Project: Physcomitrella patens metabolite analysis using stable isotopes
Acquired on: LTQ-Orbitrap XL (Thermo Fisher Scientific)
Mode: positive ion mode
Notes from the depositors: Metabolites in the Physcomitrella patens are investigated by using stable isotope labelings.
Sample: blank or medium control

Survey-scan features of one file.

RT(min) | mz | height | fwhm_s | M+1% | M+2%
55.11 | 1160.344 | 1.2e4 | 242 | - | -
55.11 | 1088.324 | 1.1e4 | 159 | - | -
55.11 | 1013.671 | 1.1e4 | 21 | 55 | -
55.11 | 1225.343 | 1.0e4 | 87 | - | -
55.11 | 1248.379 | 7.1e3 | 242 | - | -
55.11 | 737.502 | 6.5e3 | 30 | 39 | -
55.11 | 808.704 | 6.5e3 | 102 | - | -
55.11 | 364.343 | 6.4e3 | 69 | - | -
55.11 | 1312.379 | 5.9e3 | 239 | - | -
55.11 | 779.514 | 5.7e3 | 36 | 44 | -
55.11 | 378.358 | 5.7e3 | 42 | - | -
55.11 | 1240.731 | 5.7e3 | 45 | - | -
55.11 | 955.498 | 5.1e3 | 221 | - | -
55.11 | 1240.359 | 4.6e3 | 218 | - | -
55.11 | 793.676 | 4.2e3 | 21 | - | -
55.11 | 197.704 | 4.1e3 | 24 | - | -
55.11 | 1382.401 | 3.5e3 | 129 | - | -
55.11 | 1245.274 | 3.5e3 | 24 | - | -
55.11 | 1026.322 | 3.4e3 | 39 | - | -
55.11 | 670.599 | 3.0e3 | 93 | - | -
55.11 | 752.540 | 3.0e3 | 72 | - | -
55.16 | 997.697 | 1.6e4 | 30 | 76 | 26
55.26 | 354.337 | 4.4e3 | 21 | - | -
55.26 | 1008.763 | 3.0e3 | 30 | - | -
55.36 | 1016.303 | 3.0e3 | 224 | - | -
55.41 | 724.472 | 4.6e3 | 30 | 61 | -
55.77 | 680.445 | 1.3e4 | 33 | 57 | -
55.77 | 1035.661 | 1.2e4 | 117 | 53 | -
55.77 | 694.461 | 7.1e3 | 37 | 44 | -
55.77 | 649.403 | 5.8e3 | 34 | 58 | -
55.77 | 671.385 | 5.6e3 | 27 | 41 | -
55.77 | 850.575 | 5.4e3 | 69 | - | -
55.82 | 847.312 | 3.7e3 | 99 | - | -
55.82 | 1313.380 | 3.7e3 | 21 | - | -
55.82 | 614.144 | 3.3e3 | 12 | - | -
55.82 | 568.479 | 3.1e3 | 90 | - | -
55.97 | 850.219 | 3.9e3 | 69 | - | -
56.02 | 682.635 | 8.9e3 | 72 | 41 | -
56.02 | 930.266 | 4.0e3 | 26 | - | -
56.02 | 714.574 | 3.0e3 | 33 | - | -
